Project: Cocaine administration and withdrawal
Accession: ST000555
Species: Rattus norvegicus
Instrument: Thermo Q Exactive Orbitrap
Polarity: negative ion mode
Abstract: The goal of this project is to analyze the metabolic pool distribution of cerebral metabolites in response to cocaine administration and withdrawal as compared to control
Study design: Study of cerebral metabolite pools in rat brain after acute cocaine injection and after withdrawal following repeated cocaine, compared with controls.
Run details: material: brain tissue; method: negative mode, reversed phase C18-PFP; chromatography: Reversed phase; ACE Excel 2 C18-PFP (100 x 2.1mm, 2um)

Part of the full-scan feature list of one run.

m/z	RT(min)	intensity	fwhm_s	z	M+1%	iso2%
322.2	4.86	6.7e3	4	-	-	-
876.9	4.86	5.4e3	3	1	70	-
335.2	4.87	3.1e4	3	1	29	-
337.3	4.87	2.4e4	2	1	25	-
419.1	4.87	1.3e4	3	-	-	-
693.5	4.87	1.2e4	2	-	-	-
272.4	4.87	6.7e3	3	-	-	-
324.5	4.87	6.5e3	5	-	-	-
525.3	4.87	6.2e3	7	-	-	-
197.1	4.87	6.1e3	3	-	-	-
239.1	4.88	1.1e4	2	1	24	-
287.2	4.89	2.8e4	2	-	-	-
455.3	4.89	2.7e4	2	1	24	-
383.3	4.89	6.5e3	2	-	-	-
348.3	4.89	1.0e4	3	-	-	-
491.3	4.89	1.0e4	1	1	34	-
357.4	4.89	8.6e3	2	-	-	-
446.2	4.89	7.7e3	2	-	-	-
416.3	4.89	7.3e3	3	-	-	-
371.1	4.89	6.4e3	1	-	-	-
983.2	4.89	5.5e3	3	-	-	-
229.2	4.90	2.4e4	2	-	-	-
298.2	4.90	9.6e3	3	-	-	-
481.1	4.90	7.5e3	3	-	-	-
698.2	4.90	7.0e3	4	-	-	-
502.9	4.90	6.2e3	3	-	-	-
381.2	4.91	3.0e4	2	-	-	-
380.1	4.91	2.8e4	2	-	-	-
944.8	4.91	1.7e4	4	-	-	-
382.2	4.91	1.4e4	2	-	-	-
841.0	4.91	1.4e4	2	-	-	-
961.6	4.91	8.8e3	2	-	-	-
236.1	4.91	6.9e3	2	-	-	-
250.2	4.91	6.9e3	2	-	-	-
303.1	4.91	6.6e3	2	-	-	-
874.1	4.91	6.0e3	2	-	-	-
485.3	4.91	5.9e3	3	-	-	-
830.3	4.91	5.4e3	3	-	-	-
187.4	4.91	1.8e4	2	-	-	-
223.1	4.91	1.3e4	2	-	-	-
195.1	4.91	1.2e4	2	-	-	-
257.2	4.91	8.9e3	2	-	-	-
421.2	4.91	7.2e3	6	-	-	-
260.2	4.91	5.5e3	2	-	-	-
281.2	4.92	1.9e4	2	1	13	-
311.3	4.92	1.8e4	6	1	31	-
563.4	4.92	5.7e3	4	-	-	-
449.3	4.92	5.4e3	3	-	-	-
183.2	4.93	1.8e4	2	-	-	-
483.2	4.93	7.1e3	4	-	-	-
964.9	4.93	6.2e3	3	-	-	-
297.2	4.93	4.1e4	2	-	-	-
376.3	4.93	3.6e4	2	1	24	-
535.5	4.93	1.4e4	4	1	46	-
390.4	4.93	7.0e3	3	-	-	-
565.3	4.93	6.8e3	4	-	-	-
263.2	4.93	5.7e3	2	-	-	-
848.4	4.94	2.0e4	2	1	38	-
250.2	4.95	2.2e4	1	-	-	-
309.3	4.95	1.0e4	7	-	-	-
792.7	4.95	8.2e3	4	-	-	-
836.6	4.95	6.2e3	3	-	-	-
444.3	4.95	5.8e3	3	-	-	-
866.9	4.95	5.6e3	5	-	-	-
265.1	4.96	1.7e4	2	-	-	-
253.2	4.96	1.6e4	2	-	-	-
487.2	4.96	9.9e3	5	-	-	-
846.8	4.96	6.5e3	2	-	-	-
339.3	4.97	2.3e4	2	1	27	-
319.3	4.97	1.6e4	2	1	30	-
207.1	4.97	1.3e4	2	-	-	-
450.2	4.97	1.3e4	2	-	-	-
399.2	4.97	1.2e4	2	-	-	-
301.2	4.97	1.0e4	3	-	-	-
344.2	4.97	8.5e3	1	-	-	-
203.1	4.97	5.9e3	3	-	-	-
356.3	4.97	5.5e3	4	-	-	-
449.1	4.98	2.4e4	2	-	-	-
400.4	4.98	1.8e4	2	-	-	-
380.2	4.98	8.9e3	3	-	-	-
917.8	4.98	8.2e3	4	-	-	-
583.4	4.98	7.9e3	3	1	57	29
385.3	4.98	6.3e3	3	-	-	-
389.2	4.98	6.0e3	7	-	-	-
519.2	4.99	2.3e4	2	1	37	24
248.2	4.99	2.3e4	3	-	-	-
277.2	4.99	1.5e4	2	-	-	-
369.1	4.99	1.1e4	2	-	-	-
475.4	4.99	1.0e4	2	-	-	-
625.1	4.99	8.0e3	4	1	65	-
322.3	4.99	6.6e3	2	-	-	-
381.2	4.99	6.3e3	3	-	-	-
507.2	4.99	5.7e3	8	-	-	-
476.5	4.99	5.6e3	5	-	-	-
497.2	5.00	4.1e4	3	1	29	27
422.3	5.00	3.5e4	2	-	-	-
195.1	5.00	2.9e4	2	1	12	-
325.2	5.00	1.5e4	3	-	-	-
602.1	5.00	8.2e3	4	-	-	-
891.5	5.00	7.0e3	5	-	-	-
559.2	5.00	6.0e3	3	-	-	-
602.7	5.00	5.9e3	3	-	-	-
343.4	5.00	2.2e4	2	1	31	-
464.3	5.00	2.0e4	2	-	-	-
961.0	5.00	6.1e3	4	-	-	-
465.3	5.01	1.4e4	3	-	-	-
556.5	5.01	9.2e3	3	-	-	-
454.2	5.01	7.1e3	4	-	-	-
508.5	5.01	6.4e3	2	-	-	-
939.7	5.01	5.8e3	3	-	-	-
911.0	5.01	5.6e3	3	-	-	-
257.2	5.02	3.8e4	2	-	-	-
292.1	5.02	3.8e4	2	-	-	-
921.1	5.02	2.9e4	2	-	-	-
429.3	5.02	2.2e4	2	1	38	-
597.0	5.02	1.9e4	3	-	-	-
574.9	5.02	1.8e4	3	1	27	-
512.9	5.02	1.5e4	2	-	-	-
505.2	5.02	1.4e4	2	-	-	-
945.4	5.02	1.1e4	4	-	-	-
965.4	5.02	1.1e4	3	-	-	-
860.6	5.02	1.0e4	2	1	43	-
618.9	5.02	1.0e4	3	-	-	-
903.2	5.02	9.7e3	2	1	80	-
472.4	5.02	9.4e3	4	-	-	-
553.4	5.02	8.2e3	4	1	35	-
700.7	5.02	6.6e3	4	-	-	-
236.3	5.02	6.3e3	4	-	-	-
701.6	5.02	6.2e3	5	-	-	-
467.4	5.02	5.8e3	4	-	-	-
558.2	5.02	5.7e3	4	-	-	-
991.2	5.02	5.7e3	4	-	-	-
239.2	5.02	3.3e4	2	-	-	-
538.9	5.02	3.1e4	2	-	-	-
447.2	5.02	2.1e4	2	-	-	-
313.3	5.02	1.6e4	5	-	-	-
596.5	5.02	9.4e3	4	-	-	-
997.1	5.02	7.5e3	5	1	59	-
702.7	5.02	6.6e3	4	-	-	-
341.4	5.03	2.5e4	2	-	-	-
211.2	5.03	2.2e4	2	1	23	-
217.1	5.03	1.3e4	2	-	-	-
887.9	5.03	9.6e3	3	-	-	-
716.2	5.03	7.0e3	4	-	-	-
532.5	5.03	6.4e3	3	-	-	-
610.8	5.03	6.3e3	3	-	-	-
693.2	5.03	6.1e3	4	-	-	-
151.1	5.03	5.7e3	7	-	-	-
111.2	5.03	5.5e3	3	-	-	-
227.2	5.04	4.3e4	2	1	24	-
235.2	5.04	2.8e4	3	-	-	-
285.2	5.04	2.8e4	2	-	-	-
449.2	5.04	2.4e4	2	1	29	-
299.1	5.04	2.3e4	2	-	-	-
311.2	5.04	1.4e4	2	-	-	-
884.6	5.04	1.0e4	1	-	-	-
300.2	5.04	1.0e4	1	-	-	-
284.4	5.04	1.0e4	3	-	-	-
999.3	5.04	9.3e3	6	-	-	-
962.2	5.04	7.3e3	5	-	-	-
667.0	5.04	7.0e3	6	-	-	-
511.3	5.04	6.7e3	6	-	-	-
469.2	5.04	6.0e3	7	1	43	-
364.3	5.04	5.7e3	4	-	-	-
471.2	5.04	5.7e3	6	-	-	-
127.1	5.04	5.7e3	2	-	-	-
298.4	5.04	5.5e3	2	-	-	-
416.2	5.04	5.4e3	3	-	-	-
607.5	5.05	2.3e4	2	-	-	-
531.3	5.05	9.5e3	4	-	-	-
498.9	5.05	8.7e3	5	-	-	-
324.4	5.05	7.3e3	2	-	-	-
637.2	5.05	7.2e3	2	-	-	-
673.0	5.05	7.0e3	3	-	-	-
775.3	5.05	6.7e3	5	-	-	-
258.2	5.05	6.4e3	4	-	-	-
638.3	5.05	5.9e3	3	-	-	-
365.3	5.05	5.7e3	6	-	-	-
640.4	5.05	5.7e3	4	-	-	-
335.2	5.06	1.3e4	6	-	-	-
509.5	5.06	9.8e3	2	-	-	-
417.2	5.06	9.5e3	2	-	-	-
537.4	5.06	9.3e3	3	-	-	-
776.1	5.06	7.1e3	4	-	-	-
984.1	5.06	6.5e3	2	-	-	-
900.6	5.06	6.1e3	3	-	-	-
510.4	5.06	5.5e3	8	-	-	-
353.1	5.06	1.4e4	2	-	-	-
264.5	5.06	9.0e3	2	-	-	-
460.1	5.06	7.6e3	5	-	-	-
706.4	5.06	6.9e3	2	-	-	-
606.2	5.06	5.8e3	3	-	-	-
477.4	5.06	5.7e3	6	-	-	-
315.4	5.07	2.3e4	4	-	-	-
950.9	5.07	1.6e4	2	-	-	-
206.4	5.07	1.3e4	2	-	-	-
925.4	5.07	1.2e4	2	-	-	-
237.2	5.07	1.1e4	4	-	-	-
656.6	5.07	9.3e3	4	-	-	-
885.5	5.07	8.6e3	3	-	-	-
